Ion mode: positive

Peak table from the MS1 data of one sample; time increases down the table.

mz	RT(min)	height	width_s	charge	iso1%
143.963	0.19	3.5e1	15	-	-
186.961	0.23	3.6e1	5	-	-
186.955	0.28	4.2e1	11	-	-
117.937	0.36	3.6e1	31	-	-
130.009	0.39	3.6e1	18	-	-
118.944	0.42	3.9e1	33	-	-
158.005	0.44	6.5e1	26	-	-
145.933	0.45	3.4e1	13	-	-
186.958	0.48	3.6e1	13	-	-
128.953	0.57	5.3e1	15	-	-
143.961	0.59	5.2e1	23	-	-
102.012	0.63	3.5e1	5	-	-
129.137	0.68	5.4e1	3	-	-
112.111	0.68	5.0e1	4	-	-
383.926	0.71	6.8e1	3	-	-
654.845	0.71	6.7e1	3	-	-
270.944	0.71	5.9e1	3	-	-
540.866	0.71	5.4e1	3	-	-
265.929	0.71	5.4e1	4	-	-
655.843	0.71	5.2e1	3	-	-
542.863	0.71	4.7e1	3	-	-
657.841	0.71	3.7e1	3	-	-
130.019	0.71	3.7e1	3	-	-
202.973	0.72	1.1e2	4	-	-
268.947	0.72	1.1e2	3	-	-
639.867	0.72	1.0e2	3	-	-
201.975	0.72	9.8e1	3	-	-
183.966	0.72	9.1e1	4	-	-
384.921	0.72	8.8e1	4	-	-
410.917	0.72	7.2e1	3	-	-
123.043	0.72	7.1e1	5	-	-
222.910	0.72	6.6e1	3	-	-
398.900	0.72	6.2e1	3	-	-
105.005	0.72	5.7e1	4	-	-
239.969	0.72	5.4e1	3	-	-
267.928	0.72	5.4e1	3	-	-
556.845	0.72	5.3e1	4	-	-
129.026	0.72	5.2e1	4	-	-
400.902	0.72	5.2e1	3	-	-
412.918	0.72	5.1e1	4	-	-
524.889	0.72	5.0e1	3	-	-
255.938	0.72	4.8e1	4	-	-
110.268	0.72	4.4e1	3	-	-
153.954	0.72	4.2e1	3	-	-
216.952	0.72	4.0e1	3	-	-
399.900	0.72	3.8e1	3	-	-
328.891	0.72	3.4e1	3	-	-
297.943	0.72	3.2e1	3	-	-
184.962	0.73	8.5e1	4	-	-
100.026	0.73	7.8e1	4	-	-
214.914	0.73	7.0e1	4	-	-
133.002	0.73	5.7e1	3	1	14
151.955	0.73	5.1e1	5	-	-
224.906	0.73	4.7e1	3	-	-
241.991	0.73	4.1e1	4	-	-
411.917	0.73	4.1e1	3	-	-
105.965	0.73	3.7e1	3	-	-
152.039	0.73	3.2e1	3	-	-
426.891	0.74	9.7e1	4	-	-
263.931	0.74	8.7e1	4	-	-
231.991	0.79	8.3e1	2	-	-
222.034	0.82	1.0e2	3	-	-
348.778	0.83	7.3e1	4	-	-
275.846	0.84	1.3e2	2	-	-
446.754	0.84	1.2e2	2	-	-
105.113	0.85	1.2e2	4	-	-
133.064	0.85	4.7e1	3	-	-
270.202	0.85	3.9e1	2	-	-
104.358	0.85	1.0e2	2	-	-
131.056	0.85	7.3e1	4	-	-
149.068	0.85	5.5e1	3	-	-
320.961	0.85	3.7e1	3	-	-
102.055	0.86	1.1e2	3	-	-
298.990	0.86	4.4e1	4	-	-
301.042	0.88	6.7e1	4	-	-
605.004	0.88	6.2e1	3	-	-
825.128	0.92	3.4e1	3	-	-
545.124	0.93	1.3e2	4	-	-
739.137	0.93	1.2e2	2	-	-
945.237	0.93	1.2e2	3	-	-
837.113	0.93	1.2e2	3	-	-
725.175	0.93	1.2e2	3	-	-
586.194	0.93	1.2e2	2	-	-
1006.197	0.93	9.3e1	2	-	-
263.086	0.93	8.6e1	6	-	-
360.145	0.93	8.0e1	2	-	-
289.087	0.93	7.9e1	4	-	-
115.040	0.93	5.6e1	5	-	-
638.193	0.93	4.5e1	2	-	-
411.081	0.93	4.3e1	3	-	-
301.112	0.94	8.8e1	3	-	-
189.041	0.94	6.3e1	4	-	-
106.050	0.94	6.3e1	5	-	-
225.016	0.94	6.1e1	4	-	-
112.078	0.94	6.0e1	2	-	-
129.020	0.94	4.8e1	5	-	-
133.061	0.94	4.7e1	5	-	-
134.047	0.94	4.5e1	5	-	-
499.941	0.95	6.7e1	2	-	-
264.022	0.95	6.0e1	4	-	-
524.046	0.95	4.4e1	3	-	-
157.013	0.95	4.2e1	8	-	-
265.016	0.96	6.0e1	6	-	-
605.007	0.96	3.8e1	5	-	-
143.036	0.96	3.3e1	4	-	-
495.009	0.96	8.2e1	8	1	21
230.989	0.97	7.6e1	11	-	-
264.018	0.97	4.3e1	4	-	-
174.894	0.97	3.8e1	5	-	-
277.029	0.98	1.0e2	5	-	-
460.190	0.98	6.3e1	7	-	-
118.087	0.99	1.3e2	5	1	6
460.199	0.99	5.1e1	5	-	-
332.132	0.99	4.3e1	6	-	-
448.158	1.00	3.7e1	3	-	-
778.035	1.01	4.9e1	5	-	-
778.051	1.01	5.1e1	4	-	-
437.945	1.03	4.7e1	7	-	-
756.054	1.05	6.4e1	8	-	-
320.037	1.06	6.4e1	16	-	-
334.990	1.09	3.5e1	8	-	-
157.015	1.12	3.4e1	15	-	-
810.921	1.16	3.2e1	3	-	-
974.194	1.17	3.8e1	5	-	-
721.025	1.17	3.8e1	6	-	-
233.058	1.18	5.6e1	6	-	-
706.062	1.18	4.4e1	9	1	67
619.988	1.18	3.8e1	15	-	-
162.025	1.18	3.6e1	9	-	-
974.171	1.18	3.2e1	7	-	-
435.949	1.19	8.2e1	13	-	-
677.058	1.19	3.6e1	9	1	36
177.039	1.21	6.0e1	4	-	-
589.981	1.21	3.2e1	3	-	-
141.019	1.22	6.8e1	5	-	-
360.037	1.22	4.1e1	15	-	-
129.021	1.22	3.4e1	8	-	-
619.998	1.23	3.2e1	5	-	-
304.042	1.26	5.3e1	8	-	-
344.082	1.29	5.7e1	3	-	-
413.958	1.29	4.8e1	12	-	-
356.151	1.29	5.9e1	4	-	-
162.076	1.29	3.4e1	3	-	-
277.030	1.30	8.1e1	4	-	-
397.989	1.30	4.5e1	21	-	-
115.040	1.30	3.8e1	5	-	-
652.005	1.30	3.5e1	7	-	-
280.083	1.31	9.7e1	19	-	-
124.040	1.32	6.5e1	3	-	-
320.030	1.32	4.0e1	5	-	-
319.046	1.32	3.6e1	5	-	-
121.042	1.33	3.2e1	3	-	-
360.040	1.34	4.1e1	4	-	-
113.965	1.37	5.5e1	33	-	-
158.002	1.40	3.2e1	6	-	-
133.032	1.42	1.1e2	5	1	15
413.951	1.42	5.2e1	10	-	-
277.030	1.42	5.2e1	6	-	-
104.054	1.42	5.1e1	6	-	-
162.023	1.43	1.1e2	8	-	-
251.069	1.43	9.1e1	5	-	-
277.035	1.44	5.0e1	6	-	-
816.152	1.44	5.0e1	6	-	-
311.094	1.45	5.3e1	9	-	-
291.063	1.45	4.0e1	6	-	-
362.003	1.45	3.5e1	5	-	-
615.162	1.45	7.6e1	6	-	-
721.024	1.45	7.4e1	8	1	40
707.054	1.45	5.4e1	10	-	-
1080.042	1.45	4.7e1	8	1	87
346.043	1.45	4.1e1	8	-	-
667.109	1.45	3.9e1	9	-	-
308.515	1.46	1.2e2	5	-	-
308.592	1.46	7.2e1	3	-	-
977.167	1.46	4.8e1	5	-	-
340.079	1.47	1.2e2	9	-	-
158.962	1.47	5.4e1	22	-	-
707.064	1.48	5.9e1	3	-	-
130.968	1.48	3.7e1	9	-	-
664.099	1.50	1.3e2	7	1	40
542.049	1.50	4.1e1	3	-	-
428.021	1.51	3.2e1	5	-	-
1023.126	1.51	7.9e1	3	-	-
123.056	1.51	3.3e1	7	-	-
1023.109	1.52	7.8e1	6	1	57
362.967	1.53	4.9e1	10	-	-
129.020	1.54	4.8e1	8	-	-
139.001	1.55	4.7e1	5	-	-
336.005	1.55	3.9e1	8	-	-
139.005	1.56	4.3e1	7	-	-
625.985	1.58	3.2e1	4	1	47
575.998	1.59	9.5e1	7	-	-
397.987	1.59	7.3e1	9	-	-
281.086	1.60	7.6e1	5	-	-
1053.051	1.60	5.1e1	8	-	-
1022.086	1.60	4.1e1	7	-	-
692.018	1.61	6.6e1	9	-	-
1054.043	1.61	5.6e1	7	1	47
695.019	1.61	5.5e1	6	1	35
282.083	1.61	3.8e1	9	-	-
661.080	1.61	3.7e1	6	-	-
450.012	1.61	3.4e1	8	-	-
287.968	1.62	1.2e2	7	1	15
677.058	1.62	1.2e2	9	1	29
719.053	1.62	5.9e1	4	1	41
679.066	1.62	4.4e1	5	-	-
1102.030	1.62	3.5e1	5	-	-
145.053	1.62	3.4e1	8	-	-
1052.046	1.62	1.1e2	7	-	-
663.064	1.62	1.0e2	9	-	-
641.105	1.62	5.6e1	7	-	-
302.063	1.63	4.7e1	5	-	-
415.955	1.64	4.4e1	13	-	-
810.933	1.64	3.9e1	7	-	-
454.980	1.65	3.7e1	14	-	-
789.996	1.65	3.3e1	12	1	42
304.042	1.67	9.4e1	13	-	-
413.952	1.67	7.4e1	5	-	-
326.966	1.70	6.0e1	5	-	-
298.008	1.70	3.2e1	5	-	-
164.075	1.70	3.2e1	5	-	-
228.966	1.71	7.4e1	8	-	-
256.966	1.71	5.2e1	7	-	-
228.010	1.71	4.3e1	4	-	-
211.966	1.72	9.9e1	6	-	-
158.962	1.80	9.5e1	8	-	-
293.031	1.80	4.1e1	2	-	-
408.103	1.84	3.6e1	6	-	-
482.095	1.85	5.4e1	7	-	-
312.127	1.87	1.0e2	3	-	-
101.024	1.87	5.1e1	4	-	-
123.044	1.87	4.3e1	4	-	-
136.076	1.88	1.2e2	4	-	-
355.069	1.88	7.9e1	3	-	-
538.121	1.88	5.2e1	4	-	-
147.046	1.88	4.6e1	3	-	-
158.004	1.89	6.9e1	13	-	-
113.024	1.89	5.3e1	4	-	-
241.152	1.89	5.0e1	6	-	-
166.074	1.90	8.4e1	2	-	-
328.124	1.90	6.2e1	3	-	-
170.046	1.91	5.0e1	3	-	-
158.003	1.95	7.8e1	3	-	-
307.079	1.97	5.5e1	4	-	-
130.012	1.98	4.2e1	4	-	-
176.039	1.99	3.8e1	5	-	-
473.209	2.00	5.4e1	4	-	-
186.958	2.00	4.4e1	18	-	-
138.093	2.00	6.3e1	4	-	-
143.039	2.01	4.7e1	5	-	-
305.085	2.01	4.3e1	3	-	-
143.036	2.02	4.4e1	4	-	-
116.071	2.03	7.3e1	3	-	-
148.053	2.03	5.4e1	2	-	-
152.058	2.04	5.6e1	4	-	-
180.072	2.04	4.3e1	4	-	-
149.046	2.04	4.2e1	3	-	-
406.163	2.05	4.1e1	2	-	-
392.107	2.06	4.8e1	4	-	-
140.034	2.08	4.5e1	4	-	-
345.127	2.10	3.6e1	3	-	-
186.957	2.15	5.1e1	8	-	-
342.136	2.16	1.1e2	4	-	-
229.153	2.16	3.6e1	4	-	-
286.091	2.18	7.4e1	2	-	-
361.138	2.21	5.0e1	2	-	-
282.153	2.23	6.5e1	4	-	-
287.107	2.23	3.4e1	4	-	-
306.099	2.24	9.2e1	2	-	-
132.051	2.24	6.7e1	4	-	-
233.983	2.24	4.5e1	4	-	-
145.051	2.24	4.1e1	6	-	-
132.049	2.25	6.1e1	5	-	-
347.008	2.25	6.1e1	3	-	-
318.050	2.25	4.8e1	3	-	-
348.011	2.25	4.3e1	3	-	-
229.106	2.25	4.2e1	5	-	-
323.061	2.27	5.6e1	4	-	-
102.014	2.31	3.4e1	6	-	-
186.956	2.33	5.3e1	7	-	-
130.009	2.37	3.7e1	23	-	-
180.067	2.39	1.1e2	3	-	-
568.155	2.39	7.0e1	2	-	-
163.042	2.39	6.7e1	3	-	-
183.971	2.39	4.5e1	4	-	-
385.052	2.40	6.2e1	3	-	-
163.046	2.40	5.2e1	4	-	-
164.071	2.41	9.4e1	3	-	-
197.047	2.41	4.6e1	3	-	-
357.993	2.44	9.0e1	3	-	-
125.024	2.44	7.4e1	3	-	-
358.998	2.44	6.1e1	3	-	-
343.040	2.44	4.7e1	2	-	-
138.055	2.44	3.9e1	3	-	-
143.037	2.45	3.5e1	4	-	-
247.127	2.46	5.5e1	3	-	-
130.968	2.50	9.3e1	90	-	-
130.013	2.50	3.5e1	4	-	-
327.046	2.51	1.1e2	3	-	-
343.003	2.51	4.4e1	3	-	-
311.071	2.52	1.2e2	4	-	-
342.001	2.52	7.5e1	4	-	-
109.029	2.52	6.7e1	4	-	-
313.053	2.52	6.3e1	3	-	-
223.055	2.52	3.8e1	4	-	-
334.146	2.52	3.2e1	3	-	-
310.076	2.53	7.0e1	5	-	-
461.953	2.53	4.1e1	3	-	-
328.086	2.54	4.5e1	3	-	-
178.051	2.55	7.2e1	3	-	-
121.086	2.56	1.1e2	3	-	-
131.050	2.56	5.3e1	3	-	-
297.054	2.59	4.1e1	4	-	-
344.080	2.59	3.8e1	3	-	-
358.084	2.61	6.7e1	5	-	-
158.082	2.63	1.3e2	6	1	8
252.073	2.63	8.5e1	3	-	-
342.117	2.63	4.4e1	4	-	-
358.089	2.64	7.2e1	7	-	-
186.955	2.65	5.3e1	5	-	-
162.056	2.66	7.4e1	3	-	-
282.976	2.73	8.2e1	3	-	-
182.048	2.73	4.9e1	3	-	-
479.041	2.73	4.9e1	3	-	-
182.045	2.74	3.8e1	4	-	-
415.108	2.75	5.1e1	3	-	-
111.021	2.77	3.9e1	39	-	-
283.077	2.82	9.1e1	3	-	-
299.051	2.82	8.1e1	3	-	-
174.971	2.82	7.0e1	2	-	-
314.005	2.82	5.2e1	3	-	-
238.093	2.82	4.8e1	2	-	-
545.132	2.82	4.2e1	3	-	-
188.111	2.82	4.5e1	2	-	-
355.113	2.85	9.3e1	3	-	-
102.016	2.88	4.2e1	4	-	-
186.958	2.90	6.5e1	57	-	-
434.007	2.97	5.8e1	2	-	-
285.990	2.97	5.4e1	2	-	-
239.145	3.02	7.4e1	2	-	-
186.956	3.03	5.6e1	3	-	-
128.953	3.04	6.8e1	96	-	-
130.009	3.04	4.9e1	37	-	-
102.014	3.06	4.3e1	58	-	-
111.021	3.10	4.3e1	29	-	-
392.140	3.11	7.6e1	3	-	-
250.143	3.15	7.0e1	3	-	-
186.960	3.15	5.7e1	5	-	-
155.034	3.17	8.0e1	4	-	-
627.045	3.17	6.4e1	2	-	-
155.036	3.18	1.0e2	3	-	-
339.983	3.18	8.8e1	4	-	-
382.016	3.18	6.1e1	2	-	-
423.040	3.18	5.1e1	3	-	-
137.025	3.18	4.4e1	2	-	-
370.064	3.18	3.4e1	3	-	-
413.133	3.20	7.7e1	2	-	-
193.055	3.21	3.5e1	5	-	-
209.092	3.22	3.7e1	2	-	-
146.062	3.22	3.5e1	4	-	-
189.076	3.23	9.7e1	3	-	-
186.957	3.25	6.4e1	10	-	-
405.093	3.26	3.9e1	4	-	-
396.048	3.26	7.2e1	3	-	-
367.094	3.26	6.4e1	3	-	-
360.162	3.26	4.9e1	2	-	-
378.037	3.27	6.3e1	4	-	-
307.165	3.28	3.5e1	4	-	-
130.007	3.29	4.0e1	5	-	-
487.012	3.32	3.7e1	4	-	-
351.099	3.33	4.8e1	3	-	-
407.061	3.33	3.6e1	3	-	-
494.109	3.34	1.0e2	2	-	-
209.059	3.34	9.9e1	3	-	-
467.065	3.34	9.7e1	3	1	25
871.066	3.34	8.3e1	3	-	-
393.064	3.34	7.5e1	6	-	-
950.014	3.34	7.0e1	3	1	68
239.045	3.34	6.9e1	4	-	-
504.977	3.34	6.7e1	5	-	-
336.110	3.34	6.2e1	2	-	-
942.151	3.34	5.8e1	2	-	-
401.094	3.34	5.7e1	2	-	-
996.079	3.34	4.8e1	4	-	-
391.087	3.34	4.5e1	4	-	-
968.052	3.34	3.5e1	3	-	-
368.099	3.35	5.8e1	3	-	-
259.122	3.35	4.7e1	2	-	-
352.082	3.35	4.0e1	3	-	-
438.115	3.35	3.2e1	4	-	-
367.093	3.36	5.5e1	4	-	-
279.137	3.36	3.9e1	4	-	-
411.085	3.42	1.0e2	3	-	-
425.078	3.42	5.7e1	3	-	-
409.101	3.42	5.1e1	3	-	-
354.001	3.42	4.9e1	3	-	-
193.087	3.42	9.5e1	2	-	-
125.024	3.42	4.9e1	2	-	-
130.010	3.43	5.7e1	8	-	-
141.961	3.45	9.1e1	11	-	-
